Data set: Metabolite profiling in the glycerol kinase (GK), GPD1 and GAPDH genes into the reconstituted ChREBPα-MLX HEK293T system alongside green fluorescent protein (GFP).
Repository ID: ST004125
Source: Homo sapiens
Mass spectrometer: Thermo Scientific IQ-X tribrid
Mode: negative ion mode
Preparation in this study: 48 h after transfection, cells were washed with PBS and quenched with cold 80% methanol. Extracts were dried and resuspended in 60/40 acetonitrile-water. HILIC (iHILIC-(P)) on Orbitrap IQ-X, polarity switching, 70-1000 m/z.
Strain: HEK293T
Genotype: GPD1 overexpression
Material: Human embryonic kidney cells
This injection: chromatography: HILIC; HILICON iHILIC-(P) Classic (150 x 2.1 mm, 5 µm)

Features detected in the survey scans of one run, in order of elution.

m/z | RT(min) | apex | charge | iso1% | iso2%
96.960 | 1.48 | 2.4e5 | - | - | -
160.949 | 1.48 | 2.3e5 | - | - | -
255.160 | 1.48 | 2.2e5 | - | - | -
255.233 | 1.48 | 2.0e5 | 1 | 15 | -
182.931 | 1.48 | 1.9e5 | - | - | -
249.113 | 1.48 | 1.9e5 | - | - | -
229.181 | 1.48 | 1.9e5 | - | - | -
209.154 | 1.48 | 1.7e5 | - | - | -
243.160 | 1.48 | 1.7e5 | - | - | -
165.056 | 1.48 | 1.5e5 | - | - | -
285.207 | 1.48 | 1.5e5 | - | - | -
191.071 | 1.48 | 1.4e5 | - | - | -
299.186 | 1.48 | 1.4e5 | - | - | -
72.970 | 1.48 | 1.4e5 | - | - | -
269.176 | 1.48 | 1.4e5 | - | - | -
135.945 | 1.48 | 1.4e5 | - | - | -
313.165 | 1.48 | 1.4e5 | - | - | -
283.155 | 1.48 | 1.3e5 | - | - | -
115.004 | 1.48 | 1.3e5 | - | - | -
197.154 | 1.48 | 1.2e5 | - | - | -
281.139 | 1.48 | 1.2e5 | - | - | -
283.119 | 1.48 | 1.2e5 | - | - | -
269.139 | 1.48 | 1.1e5 | - | - | -
297.171 | 1.48 | 1.0e5 | - | - | -
297.134 | 1.48 | 1.0e5 | - | - | -
309.171 | 1.48 | 1.0e5 | - | - | -
227.201 | 1.48 | 1.0e5 | - | - | -
169.098 | 1.48 | 1.0e5 | - | - | -
154.915 | 1.48 | 9.5e4 | - | - | -
144.975 | 1.48 | 9.3e4 | - | - | -
75.009 | 1.48 | 9.2e4 | - | - | -
165.019 | 1.48 | 9.0e4 | - | - | -
118.958 | 1.48 | 8.4e4 | - | - | -
223.097 | 1.48 | 8.1e4 | - | - | -
311.150 | 1.48 | 8.0e4 | - | - | -
166.957 | 1.48 | 7.9e4 | - | - | -
283.264 | 1.48 | 7.7e4 | - | - | -
271.191 | 1.48 | 7.4e4 | - | - | -
225.149 | 1.48 | 7.2e4 | - | - | -
313.129 | 1.48 | 6.5e4 | - | - | -
281.103 | 1.48 | 6.3e4 | - | - | -
285.171 | 1.48 | 6.1e4 | - | - | -
295.155 | 1.48 | 5.9e4 | - | - | -
295.118 | 1.48 | 5.6e4 | - | - | -
267.160 | 1.48 | 5.6e4 | - | - | -
325.165 | 1.48 | 5.5e4 | - | - | -
341.160 | 1.48 | 4.8e4 | - | - | -
257.176 | 1.48 | 4.7e4 | - | - | -
137.940 | 1.48 | 4.6e4 | - | - | -
341.197 | 1.48 | 4.3e4 | - | - | -
279.124 | 1.48 | 4.1e4 | - | - | -
343.176 | 1.48 | 3.9e4 | - | - | -
339.181 | 1.48 | 3.8e4 | - | - | -
309.134 | 1.48 | 3.5e4 | - | - | -
146.046 | 1.48 | 3.4e4 | - | - | -
223.134 | 1.48 | 3.2e4 | - | - | -
265.108 | 1.48 | 3.2e4 | - | - | -
251.092 | 1.48 | 3.1e4 | - | - | -
339.145 | 1.48 | 3.0e4 | - | - | -
369.155 | 1.48 | 2.8e4 | - | - | -
145.062 | 1.48 | 2.4e4 | - | - | -
353.160 | 1.48 | 2.1e4 | - | - | -
193.050 | 1.48 | 2.0e4 | - | - | -
227.129 | 1.50 | 1.8e5 | - | - | -
199.134 | 1.50 | 1.6e5 | - | - | -
211.134 | 1.50 | 1.3e5 | - | - | -
178.027 | 1.50 | 1.3e5 | - | - | -
167.108 | 1.50 | 1.1e5 | - | - | -
183.139 | 1.50 | 7.9e4 | - | - | -
169.123 | 1.53 | 6.4e4 | - | - | -
169.014 | 1.55 | 1.1e5 | - | - | -
239.129 | 1.55 | 1.1e5 | - | - | -
287.223 | 1.55 | 8.6e4 | - | - | -
211.061 | 1.55 | 6.5e4 | - | - | -
395.256 | 1.55 | 5.2e4 | - | - | -
239.059 | 1.55 | 4.9e4 | - | - | -
125.024 | 1.55 | 4.4e4 | - | - | -
195.066 | 1.55 | 3.9e4 | - | - | -
192.103 | 1.55 | 3.4e4 | - | - | -
149.108 | 1.55 | 3.3e4 | - | - | -
409.236 | 1.55 | 3.2e4 | - | - | -
581.240 | 1.55 | 2.9e4 | - | - | -
365.163 | 1.55 | 2.6e4 | - | - | -
127.113 | 1.55 | 2.2e4 | - | - | -
172.991 | 1.58 | 2.2e5 | - | - | -
764.523 | 1.58 | 1.7e5 | 1 | 55 | -
748.528 | 1.58 | 1.5e5 | 1 | 45 | -
722.513 | 1.58 | 1.5e5 | 1 | 52 | -
197.045 | 1.58 | 1.3e5 | - | - | -
746.513 | 1.58 | 1.3e5 | - | - | -
762.507 | 1.58 | 8.7e4 | - | - | -
766.537 | 1.58 | 8.3e4 | - | - | -
738.507 | 1.58 | 8.1e4 | 1 | 46 | -
788.523 | 1.58 | 7.8e4 | - | - | -
178.087 | 1.58 | 7.2e4 | - | - | -
259.082 | 1.58 | 5.9e4 | - | - | -
243.171 | 1.58 | 4.9e4 | - | - | -
299.223 | 1.58 | 3.7e4 | - | - | -
99.081 | 1.58 | 3.5e4 | - | - | -
212.075 | 1.58 | 3.1e4 | - | - | -
